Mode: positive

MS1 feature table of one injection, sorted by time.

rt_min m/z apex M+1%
16.89 660.586 6.9e1 -
16.89 548.481 4.6e1 -
16.89 627.501 2.7e1 -
16.89 683.561 2.1e1 -
16.90 634.577 7.3e1 -
16.90 662.603 7.1e1 -
16.90 610.581 6.4e1 40
16.90 630.545 5.7e1 -
16.90 702.620 4.3e1 -
16.90 567.509 4.2e1 -
16.90 706.649 3.8e1 -
16.90 659.575 3.3e1 -
16.90 657.550 3.1e1 -
16.90 596.557 7.2e1 -
16.90 538.496 5.9e1 -
16.90 550.492 5.8e1 -
16.90 686.591 3.8e1 -
16.90 629.516 3.4e1 -
16.90 715.617 2.2e1 -
16.91 704.647 4.2e1 -
16.91 663.614 4.1e1 -
16.91 601.492 3.4e1 -
16.91 534.453 3.1e1 -
16.91 586.483 2.8e1 -
16.91 215.118 2.7e1 -
16.91 558.470 2.3e1 -
16.91 362.912 1.9e1 -
16.91 823.603 1.9e1 -
16.92 678.623 5.1e1 -
16.92 658.565 4.8e1 -
16.92 617.531 4.0e1 -
16.92 670.571 3.7e1 61
16.92 612.599 2.7e1 -
16.92 533.426 2.6e1 -
16.92 673.579 2.6e1 -
16.92 401.916 2.1e1 -
16.92 559.453 1.8e1 -
16.93 690.624 5.4e1 -
16.93 540.505 4.7e1 -
16.93 603.518 4.4e1 -
